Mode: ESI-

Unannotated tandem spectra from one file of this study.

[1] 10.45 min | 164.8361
	136.932  0.490
	164.837  1.000

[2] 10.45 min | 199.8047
	153.868  0.152
	155.865  0.092
	157.863  0.152
	159.860  0.080
	193.815  0.047
	195.811  0.763
	197.808  1.000
	199.805  0.482

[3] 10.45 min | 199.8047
	162.839  0.478
	164.836  0.434
	199.805  1.000

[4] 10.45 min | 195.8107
	160.842  0.900
	195.811  1.000

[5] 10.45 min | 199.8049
	162.839  0.483
	164.836  0.429
	199.805  1.000

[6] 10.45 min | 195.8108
	160.842  0.949
	195.811  1.000

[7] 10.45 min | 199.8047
	162.839  0.446
	164.836  0.400
	199.805  1.000

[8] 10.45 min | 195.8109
	160.842  0.959
	195.811  1.000

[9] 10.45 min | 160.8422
	160.843  1.000

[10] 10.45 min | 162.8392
	118.993  0.177
	162.840  1.000

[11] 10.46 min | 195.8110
	160.842  0.903
	195.811  1.000

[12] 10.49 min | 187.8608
	185.866  0.058
	187.861  1.000

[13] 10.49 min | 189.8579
	61.988  0.164
	101.952  0.047
	143.865  1.000
	145.880  0.059
	145.941  0.039
	161.876  0.436
	189.858  0.191

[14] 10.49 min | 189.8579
	61.988  0.146
	143.865  1.000
	161.875  0.457
	189.858  0.186

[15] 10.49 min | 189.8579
	143.865  1.000
	161.876  0.476
	189.858  0.184

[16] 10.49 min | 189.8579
	143.865  1.000
	161.876  0.513

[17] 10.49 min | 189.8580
	61.988  0.162
	101.952  0.034
	143.865  1.000
	161.876  0.453
	189.858  0.173

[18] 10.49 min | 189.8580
	61.988  0.154
	143.865  1.000
	161.875  0.468
	189.858  0.193

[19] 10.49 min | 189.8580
	143.865  1.000
	161.876  0.465

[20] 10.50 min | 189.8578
	61.988  0.153
	101.952  0.032
	143.865  1.000
	145.880  0.035
	161.876  0.438
	189.858  0.175

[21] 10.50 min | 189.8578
	61.988  0.145
	143.865  1.000
	161.876  0.464
	189.858  0.188

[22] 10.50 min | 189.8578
	143.865  1.000
	161.876  0.458
	189.858  0.179

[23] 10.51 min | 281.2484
	280.983  0.170
	281.249  1.000

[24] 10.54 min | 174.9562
	174.956  1.000

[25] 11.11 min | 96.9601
	78.959  0.125
	79.957  0.038
	96.960  1.000

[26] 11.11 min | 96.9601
	78.959  0.128
	79.957  0.039
	96.960  1.000

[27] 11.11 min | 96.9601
	78.959  0.130
	79.957  0.040
	96.960  1.000

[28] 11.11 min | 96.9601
	78.959  0.137
	79.957  0.038
	96.960  1.000

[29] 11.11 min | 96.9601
	78.959  0.148
	79.957  0.045
	96.960  1.000

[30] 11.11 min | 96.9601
	78.959  0.150
	96.960  1.000

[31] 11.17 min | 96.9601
	91.004  1.000
	96.960  0.603
